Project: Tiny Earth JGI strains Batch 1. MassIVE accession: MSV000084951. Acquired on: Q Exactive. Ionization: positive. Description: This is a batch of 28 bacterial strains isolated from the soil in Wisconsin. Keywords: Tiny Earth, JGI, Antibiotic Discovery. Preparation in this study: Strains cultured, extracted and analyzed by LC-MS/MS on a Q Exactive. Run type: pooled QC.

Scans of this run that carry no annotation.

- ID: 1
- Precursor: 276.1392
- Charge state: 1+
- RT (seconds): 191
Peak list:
[261.1274 56], [244.1330 10], [229.1583 10], [155.0841 13], [136.0779 74],
[136.0642 34], [129.1045 11], [120.0830 13], [110.0734 10], [107.0512 22],
[98.0621 13], [86.0984 30], [84.0827 11], [70.0670 100]

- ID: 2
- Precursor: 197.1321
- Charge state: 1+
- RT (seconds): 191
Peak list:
[197.1317 67], [195.1160 27], [181.1001 38], [169.1363 14], [146.0624 16],
[136.0779 47], [136.0641 30], [120.0829 11], [116.9881 17], [116.0727 11],
[98.9773 44], [86.0983 38], [72.0826 22], [70.0669 100]

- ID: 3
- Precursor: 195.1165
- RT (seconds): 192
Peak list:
[195.1159 19], [181.1000 32], [169.1362 14], [158.0625 10], [146.0623 12],
[136.0778 43], [136.0640 27], [116.9880 19], [116.0727 9], [98.9773 49],
[98.0620 10], [86.0983 34], [72.0825 23], [70.0669 100]

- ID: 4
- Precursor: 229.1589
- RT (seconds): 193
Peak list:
[197.1316 51], [195.1160 9], [181.1000 17], [169.1363 14], [158.0626 14],
[155.0840 8], [136.0778 47], [136.0641 29], [120.0829 10], [107.0511 9],
[98.0620 13], [86.0983 25], [72.0825 21], [70.0669 100]

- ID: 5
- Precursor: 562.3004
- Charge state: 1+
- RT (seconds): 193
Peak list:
[245.1178 5], [244.1699 6], [244.1336 15], [229.1588 31], [203.1064 11],
[147.0791 7], [136.0783 14], [136.0644 5], [129.1048 20], [110.0737 20],
[86.0985 13], [84.0829 17], [72.0828 7], [70.0671 100]

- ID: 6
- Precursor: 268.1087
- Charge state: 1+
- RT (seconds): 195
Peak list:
[261.1276 58], [229.1585 13], [181.1002 15], [155.0842 12], [136.0779 66],
[136.0642 52], [129.1046 13], [120.0831 15], [110.0735 11], [107.0513 19],
[98.0621 11], [86.0984 29], [84.0827 12], [70.0670 100]

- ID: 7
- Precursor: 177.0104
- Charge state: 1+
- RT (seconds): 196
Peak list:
[169.1362 14], [158.0626 15], [155.0839 12], [146.0623 10], [136.0778 39],
[136.0640 28], [132.9604 10], [120.0829 10], [116.9880 42], [116.0727 11],
[98.9773 100], [86.0983 29], [72.0826 26], [70.0669 86]

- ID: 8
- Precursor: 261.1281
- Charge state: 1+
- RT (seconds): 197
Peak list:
[261.1278 84], [229.1586 11], [181.1004 16], [155.0843 13], [136.0781 76],
[136.0643 32], [129.1047 10], [120.0832 14], [116.0729 9], [107.0514 20],
[98.0622 13], [86.0985 26], [84.0828 9], [70.0671 100]

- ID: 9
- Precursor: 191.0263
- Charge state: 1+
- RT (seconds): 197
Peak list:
[181.1000 43], [169.1363 18], [158.0626 19], [155.0840 10], [136.0778 42],
[136.0641 40], [120.0829 11], [116.9880 25], [116.0727 11], [98.9773 60],
[98.0620 9], [86.0983 37], [72.0826 31], [70.0669 100]

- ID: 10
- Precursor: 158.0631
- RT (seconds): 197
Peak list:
[158.0625 10], [155.0839 7], [146.0623 6], [136.0778 20], [136.0640 19],
[132.9604 7], [120.0828 6], [119.0210 8], [116.9880 40], [116.0727 6],
[98.9773 100], [86.0983 17], [72.0825 13], [70.0669 41]

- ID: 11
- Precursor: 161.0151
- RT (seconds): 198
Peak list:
[158.0625 11], [155.0839 9], [146.0623 6], [144.0831 7], [136.0778 23],
[136.0640 20], [132.9604 8], [120.0829 7], [116.9880 37], [116.0727 7],
[98.9773 100], [86.0983 21], [72.0826 17], [70.0669 52]

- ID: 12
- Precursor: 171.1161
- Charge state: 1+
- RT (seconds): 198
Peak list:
[169.1364 9], [158.0627 13], [155.0841 12], [146.0625 9], [136.0780 29],
[136.0642 31], [132.9606 9], [120.0830 9], [116.9882 38], [116.0728 9],
[98.9774 100], [86.0984 35], [72.0826 28], [70.0670 84]

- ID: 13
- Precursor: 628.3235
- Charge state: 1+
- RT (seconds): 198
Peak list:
[245.1179 10], [244.1700 12], [244.1337 18], [229.1589 28], [203.1065 20],
[136.0783 19], [136.0644 14], [129.1048 23], [110.0737 16], [104.0552 14],
[86.0986 12], [84.0829 19], [72.0828 8], [70.0672 100]

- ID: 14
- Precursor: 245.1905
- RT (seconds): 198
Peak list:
[229.1584 13], [181.1002 21], [158.0627 22], [155.0841 13], [136.0779 71],
[136.0642 35], [129.1045 10], [120.0830 15], [116.0728 10], [107.0513 17],
[98.0621 11], [86.0984 28], [84.0827 9], [70.0670 100]

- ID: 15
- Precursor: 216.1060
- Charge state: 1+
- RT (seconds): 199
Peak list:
[197.1316 68], [181.1000 41], [169.1362 15], [158.0625 24], [155.0840 11],
[136.0778 53], [136.0641 36], [120.0829 13], [116.0727 11], [98.9773 13],
[98.0620 11], [86.0983 28], [72.0825 23], [70.0669 100]

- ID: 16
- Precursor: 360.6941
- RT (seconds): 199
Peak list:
[244.1335 27], [229.1587 45], [203.1064 10], [136.0782 14], [129.1047 35],
[120.0832 12], [116.0729 12], [110.0736 30], [91.0595 11], [86.0985 39],
[84.0829 32], [73.0488 11], [72.0827 24], [70.0671 100]

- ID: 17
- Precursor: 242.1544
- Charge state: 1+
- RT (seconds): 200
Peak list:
[229.1584 16], [181.1002 29], [158.0627 19], [155.0841 13], [136.0779 68],
[136.0642 45], [129.1046 13], [120.0830 17], [116.0728 12], [107.0512 16],
[98.0621 10], [86.0984 35], [84.0827 10], [70.0670 100]

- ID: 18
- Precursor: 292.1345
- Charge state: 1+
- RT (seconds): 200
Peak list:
[261.1277 35], [229.1585 14], [155.0842 12], [136.0780 64], [136.0643 61],
[129.1046 13], [120.0831 16], [110.0735 10], [107.0513 24], [98.0622 14],
[86.0984 23], [84.0828 13], [72.0827 11], [70.0670 100]

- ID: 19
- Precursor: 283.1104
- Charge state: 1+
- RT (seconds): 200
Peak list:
[261.1277 42], [244.1333 9], [229.1585 12], [155.0842 11], [136.0780 63],
[136.0643 39], [129.1046 11], [120.0831 14], [107.0513 21], [98.0622 13],
[86.0984 24], [84.0828 12], [72.0827 10], [70.0670 100]

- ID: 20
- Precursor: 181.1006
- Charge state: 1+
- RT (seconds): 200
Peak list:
[181.0998 65], [171.1154 10], [169.1361 20], [158.0624 18], [155.0838 15],
[136.0777 45], [136.0639 34], [120.0828 13], [116.9879 39], [116.0726 13],
[98.9772 100], [86.0982 38], [72.0825 33], [70.0668 95]

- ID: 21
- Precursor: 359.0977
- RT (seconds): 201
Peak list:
[244.1335 28], [229.1587 41], [136.0782 13], [129.1047 34], [120.0832 13],
[116.0730 14], [110.0736 28], [98.9775 9], [91.0595 9], [86.0985 41],
[84.0829 33], [73.0488 10], [72.0827 25], [70.0671 100]

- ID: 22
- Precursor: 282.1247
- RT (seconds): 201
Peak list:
[261.1275 43], [244.1330 12], [229.1584 14], [155.0841 12], [136.0779 65],
[136.0642 43], [129.1046 12], [120.0830 16], [107.0513 22], [98.0621 12],
[86.0984 25], [84.0827 12], [72.0826 11], [70.0670 100]

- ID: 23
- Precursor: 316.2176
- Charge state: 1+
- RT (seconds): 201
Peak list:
[244.1334 31], [229.1587 41], [150.0802 12], [136.0781 22], [136.0643 100],
[129.1047 30], [120.0832 17], [116.0729 15], [110.0736 23], [98.9775 11],
[86.0985 48], [84.0828 30], [72.0827 25], [70.0671 87]

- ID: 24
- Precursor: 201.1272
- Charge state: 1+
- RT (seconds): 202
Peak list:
[197.1315 100], [181.0999 50], [169.1362 20], [158.0625 18], [136.0778 44],
[136.0640 31], [120.0828 13], [116.9880 11], [116.0726 10], [98.9773 28],
[98.0620 10], [86.0982 32], [72.0825 30], [70.0669 90]

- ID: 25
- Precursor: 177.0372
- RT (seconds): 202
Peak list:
[171.1154 7], [169.1361 12], [158.0624 13], [155.0838 12], [136.0777 33],
[136.0640 25], [132.9604 8], [120.0828 10], [116.9879 37], [116.0726 10],
[98.9772 100], [86.0982 27], [72.0825 26], [70.0669 72]

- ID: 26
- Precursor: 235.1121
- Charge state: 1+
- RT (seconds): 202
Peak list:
[229.1582 9], [197.1317 29], [181.1001 23], [158.0626 16], [155.0841 11],
[136.0779 53], [136.0641 37], [120.0829 13], [116.0727 9], [107.0512 12],
[98.0620 12], [86.0983 30], [72.0826 18], [70.0669 100]

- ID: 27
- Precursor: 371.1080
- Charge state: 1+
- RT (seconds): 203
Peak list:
[317.0862 10], [244.1335 39], [229.1587 43], [147.0791 11], [136.0782 13],
[129.1047 34], [120.0832 13], [116.0730 14], [110.0736 28], [86.0985 39],
[84.0828 32], [73.0488 11], [72.0827 25], [70.0671 100]

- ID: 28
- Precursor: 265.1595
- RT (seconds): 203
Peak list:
[261.1275 47], [229.1584 10], [181.1003 24], [155.0842 11], [136.0780 66],
[136.0643 37], [129.1046 10], [120.0831 17], [116.0729 10], [107.0513 20],
[98.0621 12], [86.0984 28], [72.0826 11], [70.0670 100]

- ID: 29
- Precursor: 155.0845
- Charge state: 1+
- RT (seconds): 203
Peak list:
[155.0838 10], [146.0622 5], [144.0829 5], [136.0776 18], [136.0639 24],
[132.9603 7], [120.0827 6], [119.0209 7], [116.9879 37], [116.0726 6],
[98.9772 100], [86.0982 19], [72.0825 16], [70.0668 34]

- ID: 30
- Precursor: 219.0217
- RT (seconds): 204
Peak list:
[197.1316 72], [181.1000 46], [169.1363 16], [158.0626 19], [155.0840 11],
[136.0778 53], [136.0641 37], [120.0829 16], [116.0727 12], [98.9773 11],
[98.0620 11], [86.0983 34], [72.0826 26], [70.0669 100]

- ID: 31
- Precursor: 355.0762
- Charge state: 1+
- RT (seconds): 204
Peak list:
[244.1335 29], [229.1587 47], [149.0261 9], [147.0791 10], [136.0782 11],
[129.1047 33], [120.0832 13], [116.0730 15], [110.0736 27], [86.0985 44],
[84.0829 32], [84.0464 10], [72.0827 27], [70.0671 100]

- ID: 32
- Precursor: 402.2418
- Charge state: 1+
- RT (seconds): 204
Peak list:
[317.0861 9], [244.1334 27], [229.1586 40], [147.0790 10], [136.0781 12],
[129.1047 33], [116.0729 11], [110.0735 26], [91.0595 12], [86.0985 33],
[84.0828 30], [73.0487 13], [72.0827 22], [70.0670 100]

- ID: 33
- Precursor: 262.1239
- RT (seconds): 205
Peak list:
[229.1583 12], [181.1001 17], [155.0840 13], [136.0779 75], [136.0642 36],
[129.1045 10], [120.0830 18], [116.0728 11], [107.0512 19], [98.0621 12],
[86.0983 29], [84.0827 9], [72.0826 11], [70.0669 100]

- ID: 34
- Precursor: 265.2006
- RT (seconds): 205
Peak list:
[261.1273 52], [229.1583 11], [181.1001 27], [155.0840 13], [136.0779 69],
[136.0642 39], [120.0830 18], [116.0728 11], [107.0512 20], [98.0621 13],
[86.0983 31], [84.0827 12], [72.0826 12], [70.0669 100]

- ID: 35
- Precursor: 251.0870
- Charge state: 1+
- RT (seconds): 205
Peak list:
[229.1583 10], [181.1002 25], [158.0627 21], [155.0841 10], [136.0779 63],
[136.0642 44], [120.0830 16], [116.0728 11], [107.0513 16], [98.0621 11],
[86.0984 30], [84.0827 9], [72.0826 12], [70.0670 100]

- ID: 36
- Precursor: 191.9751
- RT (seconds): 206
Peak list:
[181.0999 52], [171.1155 15], [169.1362 16], [158.0625 22], [155.0839 11],
[136.0778 49], [136.0640 46], [120.0829 15], [116.9880 23], [116.0727 13],
[98.9773 59], [86.0983 48], [72.0825 38], [70.0669 100]

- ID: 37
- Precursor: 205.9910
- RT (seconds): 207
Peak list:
[197.1315 76], [181.0999 66], [171.1155 13], [169.1362 16], [158.0625 28],
[155.0839 12], [136.0778 48], [136.0640 46], [120.0829 18], [116.0727 13],
[98.9773 28], [86.0983 52], [72.0825 34], [70.0669 100]

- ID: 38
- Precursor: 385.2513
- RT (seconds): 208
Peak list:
[244.1697 11], [244.1334 17], [229.1586 46], [136.0781 12], [136.0642 13],
[129.1047 36], [116.0729 14], [110.0735 27], [91.0595 10], [86.0985 38],
[84.0828 33], [73.0487 10], [72.0827 36], [70.0670 100]

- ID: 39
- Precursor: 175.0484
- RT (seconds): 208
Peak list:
[171.1153 17], [169.1360 12], [158.0624 25], [155.0838 15], [136.0776 36],
[136.0639 40], [132.9603 9], [120.0827 14], [116.9879 36], [116.0726 11],
[98.9772 100], [86.0982 40], [72.0825 28], [70.0668 72]

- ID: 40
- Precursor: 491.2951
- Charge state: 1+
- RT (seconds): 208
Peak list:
[244.1698 22], [244.1336 15], [229.1587 43], [147.0790 6], [136.0782 11],
[136.0643 27], [129.1047 30], [110.0736 20], [104.0551 9], [97.0306 10],
[86.0985 22], [84.0828 26], [72.0827 9], [70.0671 100]

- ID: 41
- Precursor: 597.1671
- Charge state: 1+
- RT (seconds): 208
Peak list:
[314.1224 16], [244.1699 44], [244.1337 15], [229.1587 20], [226.1591 11],
[147.1155 14], [136.0643 25], [129.1048 33], [110.0736 12], [104.0551 28],
[97.0306 10], [86.0985 14], [84.0829 26], [70.0671 100]

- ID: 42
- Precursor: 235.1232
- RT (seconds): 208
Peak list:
[229.1582 11], [197.1316 30], [181.1000 32], [158.0626 29], [155.0840 11],
[136.0778 55], [136.0641 53], [120.0829 21], [116.0727 12], [107.0512 12],
[98.0620 12], [86.0983 38], [72.0826 22], [70.0669 100]

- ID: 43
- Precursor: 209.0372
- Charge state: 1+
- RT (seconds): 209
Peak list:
[197.1315 69], [181.0999 71], [169.1362 14], [158.0625 29], [155.0839 14],
[136.0777 53], [136.0640 60], [120.0828 20], [116.0726 15], [98.9773 26],
[98.0620 10], [86.0982 44], [72.0825 27], [70.0669 100]

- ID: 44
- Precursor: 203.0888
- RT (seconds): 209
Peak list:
[197.1316 81], [181.1000 46], [171.1156 11], [169.1363 17], [158.0626 37],
[136.0779 39], [136.0641 39], [130.0673 11], [120.0829 19], [116.0727 12],
[98.9773 29], [86.0983 52], [72.0826 36], [70.0669 100]

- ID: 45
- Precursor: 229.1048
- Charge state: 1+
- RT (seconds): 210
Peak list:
[216.1053 12], [197.1316 52], [181.1000 30], [169.1362 13], [158.0625 39],
[136.0778 49], [136.0641 40], [120.0829 20], [116.0727 11], [107.0511 10],
[98.0620 12], [86.0983 30], [72.0825 28], [70.0669 100]

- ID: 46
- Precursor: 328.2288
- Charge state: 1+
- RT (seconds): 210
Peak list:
[244.1334 16], [229.1587 44], [136.0781 19], [136.0643 100], [129.1047 35],
[120.0831 19], [116.0729 21], [110.0735 24], [102.0935 11], [98.9775 10],
[86.0985 52], [84.0828 34], [72.0827 43], [70.0671 99]

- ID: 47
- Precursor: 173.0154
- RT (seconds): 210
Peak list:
[171.1153 16], [169.1360 10], [158.0623 37], [155.0838 18], [146.0621 10],
[136.0776 31], [136.0639 38], [120.0827 16], [116.9878 40], [116.0726 12],
[98.9772 100], [86.0982 39], [72.0825 22], [70.0668 61]

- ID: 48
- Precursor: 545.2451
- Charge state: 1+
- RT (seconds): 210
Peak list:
[245.1177 6], [244.1699 10], [244.1336 14], [229.1588 41], [136.0783 13],
[136.0644 8], [129.1048 21], [120.0832 6], [110.0736 17], [104.0551 7],
[86.0985 14], [84.0829 20], [72.0828 8], [70.0671 100]

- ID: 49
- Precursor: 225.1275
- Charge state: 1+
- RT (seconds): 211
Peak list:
[216.1053 14], [197.1316 49], [181.1001 50], [169.1363 11], [158.0626 44],
[155.0840 11], [136.0779 49], [136.0641 36], [130.0673 12], [120.0829 22],
[116.0727 14], [86.0983 45], [72.0826 28], [70.0669 100]

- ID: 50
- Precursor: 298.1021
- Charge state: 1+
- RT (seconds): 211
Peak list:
[261.1274 33], [229.1583 15], [155.0841 11], [136.0779 64], [136.0642 38],
[129.1045 13], [120.0830 24], [116.0728 13], [107.0512 24], [98.0621 14],
[86.0984 22], [84.0827 13], [72.0826 16], [70.0670 100]

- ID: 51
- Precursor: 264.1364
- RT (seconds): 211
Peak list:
[261.1274 44], [181.1002 25], [155.0841 11], [136.0779 65], [136.0642 33],
[129.1045 12], [120.0830 33], [116.0728 16], [107.0513 18], [98.0621 11],
[86.0984 34], [84.0827 11], [72.0826 16], [70.0669 100]

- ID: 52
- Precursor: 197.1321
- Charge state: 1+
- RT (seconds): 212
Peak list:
[197.1317 70], [181.1001 81], [169.1363 14], [158.0626 43], [155.0840 16],
[136.0779 50], [136.0641 32], [120.0829 27], [116.9881 17], [116.0727 17],
[98.9773 48], [86.0983 48], [72.0826 28], [70.0669 100]

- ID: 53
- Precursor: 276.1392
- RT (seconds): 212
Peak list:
[261.1275 35], [229.1584 8], [155.0842 10], [136.0780 61], [136.0643 28],
[129.1046 9], [120.0831 21], [116.0729 10], [107.0513 20], [98.0621 12],
[86.0984 23], [84.0828 10], [72.0826 12], [70.0670 100]

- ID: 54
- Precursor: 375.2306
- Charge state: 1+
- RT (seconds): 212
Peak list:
[244.1335 9], [229.1587 30], [136.0782 12], [129.1048 32], [120.0832 14],
[116.0730 18], [110.0736 27], [91.0595 6], [86.0985 35], [84.0829 32],
[84.0465 9], [73.0488 7], [72.0827 29], [70.0671 100]

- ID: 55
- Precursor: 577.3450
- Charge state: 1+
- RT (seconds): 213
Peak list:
[245.1175 8], [244.1336 20], [229.1589 22], [203.1065 7], [183.1526 8],
[147.0792 8], [136.0783 10], [129.1048 25], [120.0833 7], [110.0736 22],
[86.0986 16], [84.0829 26], [72.0828 8], [70.0671 100]

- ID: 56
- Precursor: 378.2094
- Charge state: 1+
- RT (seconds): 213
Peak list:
[317.0863 8], [244.1335 14], [229.1587 45], [136.0782 15], [129.1047 38],
[120.0832 17], [116.0730 23], [110.0736 29], [91.0595 8], [86.0985 39],
[84.0829 35], [84.0465 9], [72.0827 28], [70.0671 100]

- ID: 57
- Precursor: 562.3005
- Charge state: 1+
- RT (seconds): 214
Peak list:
[245.1176 7], [244.1699 5], [244.1336 14], [229.1588 38], [183.1527 6],
[147.0791 6], [136.0783 14], [129.1048 20], [120.0832 5], [110.0736 18],
[86.0985 13], [84.0829 21], [72.0828 8], [70.0671 100]

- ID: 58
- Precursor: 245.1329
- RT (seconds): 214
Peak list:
[229.1583 13], [216.1054 16], [181.1002 27], [158.0627 63], [155.0841 12],
[136.0780 66], [136.0642 28], [130.0674 15], [120.0830 24], [116.0728 17],
[107.0513 16], [86.0984 42], [72.0826 15], [70.0670 100]

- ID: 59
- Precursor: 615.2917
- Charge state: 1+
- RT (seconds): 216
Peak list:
[279.1390 8], [247.1154 10], [244.1336 14], [229.1589 20], [183.1528 8],
[136.0783 9], [129.1048 22], [120.0833 7], [110.0737 14], [104.0552 7],
[86.0985 12], [84.0829 28], [72.0828 7], [70.0671 100]

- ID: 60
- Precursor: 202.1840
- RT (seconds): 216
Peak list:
[197.1316 90], [181.1000 78], [169.1362 18], [158.0626 61], [155.0840 14],
[136.0779 42], [136.0640 27], [130.0673 13], [120.0829 19], [116.0727 16],
[98.9773 31], [86.0983 54], [72.0826 35], [70.0669 100]

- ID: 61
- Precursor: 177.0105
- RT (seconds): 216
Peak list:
[169.1361 11], [158.0624 36], [155.0838 28], [136.0777 36], [136.0639 22],
[132.9603 9], [130.0672 10], [120.0828 15], [116.9879 35], [116.0726 17],
[98.9772 100], [86.0982 44], [72.0825 28], [70.0668 79]

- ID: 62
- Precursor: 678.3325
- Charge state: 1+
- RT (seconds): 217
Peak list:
[264.1366 7], [247.1155 22], [244.1698 8], [244.1337 28], [203.1064 7],
[147.0792 7], [136.0783 9], [136.0644 9], [129.1048 29], [110.0736 29],
[86.0985 14], [84.0829 24], [72.0828 9], [70.0671 100]

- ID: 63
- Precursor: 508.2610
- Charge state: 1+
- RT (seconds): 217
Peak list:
[247.1153 8], [244.1335 16], [229.1588 46], [183.1526 7], [147.0791 6],
[136.0782 11], [136.0643 7], [129.1048 25], [120.0832 6], [110.0736 18],
[86.0985 17], [84.0829 25], [72.0827 8], [70.0671 100]

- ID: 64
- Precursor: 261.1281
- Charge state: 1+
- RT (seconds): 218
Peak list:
[261.1278 54], [229.1586 13], [181.1004 21], [155.0843 11], [136.0782 67],
[136.0643 23], [129.1047 11], [120.0832 28], [116.0730 20], [107.0514 19],
[98.0622 11], [86.0985 44], [72.0827 15], [70.0671 100]

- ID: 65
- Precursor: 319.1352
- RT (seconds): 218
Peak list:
[316.2170 14], [244.1333 13], [229.1586 43], [136.0780 19], [136.0642 81],
[129.1047 35], [120.0831 36], [116.0729 38], [110.0735 27], [102.0935 36],
[86.0985 47], [84.0828 34], [72.0827 31], [70.0670 100]

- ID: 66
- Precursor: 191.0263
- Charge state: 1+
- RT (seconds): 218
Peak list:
[181.0999 98], [171.1155 10], [169.1362 17], [158.0625 28], [155.0839 11],
[136.0778 45], [136.0640 33], [120.0829 21], [116.9880 26], [116.0727 25],
[98.9773 65], [86.0983 64], [72.0825 33], [70.0669 100]

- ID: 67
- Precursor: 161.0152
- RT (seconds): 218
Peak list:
[158.0624 13], [155.0838 8], [144.0829 8], [136.0777 23], [136.0639 17],
[132.9603 7], [130.0671 6], [120.0827 11], [116.9879 35], [116.0726 14],
[98.9772 100], [86.0982 32], [72.0825 16], [70.0668 44]

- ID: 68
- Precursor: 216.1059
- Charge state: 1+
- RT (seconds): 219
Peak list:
[197.1316 56], [181.1000 77], [169.1362 12], [158.0626 24], [155.0840 10],
[136.0778 51], [136.0641 27], [120.0829 24], [116.0727 20], [98.9773 12],
[86.0983 51], [84.0463 10], [72.0825 28], [70.0669 100]

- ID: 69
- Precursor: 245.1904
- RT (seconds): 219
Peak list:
[229.1583 15], [181.1001 35], [158.0627 22], [155.0841 12], [136.0779 65],
[136.0642 25], [120.0830 30], [116.0728 21], [107.0512 15], [102.0934 12],
[86.0984 54], [84.0463 12], [72.0826 17], [70.0669 100]

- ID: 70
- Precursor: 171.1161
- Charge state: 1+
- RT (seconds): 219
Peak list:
[171.1154 10], [169.1362 9], [158.0625 15], [155.0839 9], [136.0778 28],
[136.0639 24], [132.9604 8], [120.0828 16], [116.9879 38], [116.0726 19],
[98.9773 100], [86.0983 52], [72.0825 21], [70.0669 59]

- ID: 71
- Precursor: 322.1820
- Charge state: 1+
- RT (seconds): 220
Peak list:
[316.2170 15], [244.1333 13], [229.1586 37], [136.0780 18], [136.0642 62],
[129.1047 32], [120.0831 33], [116.0729 27], [110.0735 23], [102.0935 45],
[86.0984 49], [84.0828 30], [72.0827 32], [70.0670 100]

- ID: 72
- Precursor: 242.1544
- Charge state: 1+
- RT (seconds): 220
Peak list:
[229.1582 22], [181.1001 51], [158.0626 15], [136.0779 63], [136.0641 31],
[129.1045 13], [120.0829 36], [116.0727 24], [107.0512 14], [102.0934 20],
[86.0983 65], [84.0463 13], [72.0826 18], [70.0669 100]

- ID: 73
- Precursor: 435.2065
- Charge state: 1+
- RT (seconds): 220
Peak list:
[244.1334 16], [229.1587 40], [217.1221 6], [215.1429 6], [136.0782 17],
[129.1047 26], [120.0832 7], [116.0729 11], [110.0736 25], [86.0985 24],
[84.0828 28], [84.0464 8], [72.0827 16], [70.0671 100]

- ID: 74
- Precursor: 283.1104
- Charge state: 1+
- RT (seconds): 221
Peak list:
[261.1276 32], [229.1584 15], [136.0780 57], [136.0642 25], [129.1046 13],
[120.0831 21], [116.0729 16], [107.0513 18], [102.0935 27], [98.0621 11],
[86.0984 45], [84.0828 13], [72.0826 15], [70.0670 100]

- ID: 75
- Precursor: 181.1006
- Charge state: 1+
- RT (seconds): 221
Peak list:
[181.1000 96], [171.1155 10], [169.1362 12], [136.0779 37], [136.0640 20],
[120.0829 19], [116.9880 36], [116.0727 19], [98.9773 100], [86.0983 75],
[84.0463 10], [72.0826 34], [70.0669 98], [62.0618 10]

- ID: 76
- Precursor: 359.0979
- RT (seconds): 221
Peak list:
[316.2170 15], [244.1333 15], [229.1586 41], [136.0781 19], [129.1046 32],
[123.1192 15], [120.0831 15], [116.0729 21], [110.0735 24], [102.0935 70],
[86.0984 36], [84.0828 32], [72.0827 22], [70.0670 100]

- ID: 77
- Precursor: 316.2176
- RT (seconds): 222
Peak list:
[316.2168 24], [229.1585 43], [136.0780 22], [136.0642 54], [129.1046 29],
[123.1192 15], [120.0831 20], [116.0729 29], [110.0735 20], [102.0935 68],
[86.0984 51], [84.0828 32], [72.0827 23], [70.0670 100]

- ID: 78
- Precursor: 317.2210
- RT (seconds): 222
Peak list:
[244.1333 14], [229.1586 40], [136.0780 24], [136.0642 62], [129.1046 30],
[123.1192 17], [120.0831 20], [116.0729 29], [110.0735 20], [102.0935 76],
[86.0984 50], [84.0828 30], [72.0827 22], [70.0670 100]

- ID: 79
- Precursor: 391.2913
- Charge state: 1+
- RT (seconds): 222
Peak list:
[244.1334 15], [235.1482 8], [229.1587 42], [215.1428 7], [136.0782 23],
[129.1047 31], [120.0832 8], [116.0730 21], [110.0736 25], [86.0985 31],
[84.0828 29], [84.0464 8], [72.0827 18], [70.0671 100]

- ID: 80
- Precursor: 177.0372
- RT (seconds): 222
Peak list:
[171.1154 11], [169.1361 11], [136.0777 40], [136.0639 21], [120.0828 17],
[116.9879 34], [116.0726 19], [102.0932 15], [98.9772 100], [86.0982 71],
[84.0462 9], [72.0825 27], [70.0668 83], [62.0617 9]

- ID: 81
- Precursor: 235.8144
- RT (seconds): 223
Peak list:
[229.1581 14], [197.1315 54], [181.0999 49], [169.1362 11], [136.0778 53],
[136.0640 26], [120.0829 23], [116.0727 20], [102.0933 28], [98.0620 11],
[86.0983 75], [84.0462 14], [72.0825 23], [70.0669 100]

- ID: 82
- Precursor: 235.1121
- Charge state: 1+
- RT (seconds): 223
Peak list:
[229.1582 9], [197.1317 27], [181.1001 37], [136.0779 52], [136.0641 23],
[120.0830 22], [116.0728 19], [107.0512 11], [102.0934 31], [98.0621 10],
[86.0984 77], [84.0463 14], [72.0826 19], [70.0669 100]

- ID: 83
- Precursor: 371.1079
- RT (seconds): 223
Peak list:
[244.1333 14], [235.1481 10], [229.1586 39], [136.0781 26], [129.1047 31],
[123.1192 13], [120.0831 11], [116.0729 28], [110.0735 22], [102.0935 62],
[86.0985 36], [84.0828 34], [72.0827 23], [70.0670 100]

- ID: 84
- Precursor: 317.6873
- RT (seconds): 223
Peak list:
[244.1330 10], [229.1583 34], [136.0779 21], [136.0641 51], [129.1045 24],
[123.1191 21], [120.0830 15], [116.0728 28], [110.0734 15], [102.0934 100],
[86.0984 36], [84.0827 24], [72.0826 18], [70.0670 73]

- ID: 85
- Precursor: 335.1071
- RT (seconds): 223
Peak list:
[316.2167 34], [244.1331 9], [229.1584 27], [136.0780 19], [136.0641 32],
[129.1046 22], [123.1191 22], [116.0728 21], [110.0734 15], [102.0934 100],
[86.0984 30], [84.0827 24], [72.0826 15], [70.0670 69]

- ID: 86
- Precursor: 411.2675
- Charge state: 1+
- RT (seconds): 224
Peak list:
[244.1333 15], [235.1481 9], [229.1586 44], [136.0781 29], [129.1047 32],
[116.0729 27], [110.0735 25], [91.0594 8], [86.0985 28], [84.0828 29],
[84.0464 8], [73.0487 9], [72.0827 20], [70.0670 100]

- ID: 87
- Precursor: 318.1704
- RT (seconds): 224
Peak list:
[316.2168 37], [229.1584 28], [136.0780 21], [136.0641 43], [129.1046 21],
[123.1191 21], [120.0830 13], [116.0728 29], [110.0734 14], [102.0934 100],
[86.0984 32], [84.0827 22], [72.0826 16], [70.0670 65]

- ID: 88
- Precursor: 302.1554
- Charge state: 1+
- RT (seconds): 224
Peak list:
[261.1272 18], [136.0779 57], [136.0641 18], [129.1045 9], [123.1190 10],
[120.0829 11], [116.0728 15], [107.0512 23], [102.0934 53], [98.0621 13],
[86.0983 18], [84.0827 11], [72.0826 11], [70.0669 100]

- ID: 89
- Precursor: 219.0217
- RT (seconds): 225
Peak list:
[197.1314 67], [181.0998 81], [169.1361 13], [136.0777 50], [136.0639 20],
[120.0828 21], [116.0726 27], [102.0932 38], [98.9772 11], [86.0982 78],
[84.0462 16], [72.0825 26], [70.0668 100], [62.0617 12]

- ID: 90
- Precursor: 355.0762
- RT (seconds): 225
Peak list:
[316.2169 22], [244.1333 12], [229.1585 39], [136.0781 28], [129.1046 29],
[123.1192 22], [120.0831 11], [116.0729 32], [110.0735 21], [102.0935 99],
[86.0984 36], [84.0828 33], [72.0827 23], [70.0670 100]

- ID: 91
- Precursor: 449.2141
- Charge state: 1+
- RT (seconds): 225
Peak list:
[244.1335 14], [229.1588 46], [215.1429 7], [136.0782 11], [129.1047 24],
[120.0832 7], [116.0730 8], [110.0736 22], [104.0551 7], [86.0985 27],
[84.0829 25], [84.0465 7], [72.0827 12], [70.0671 100]
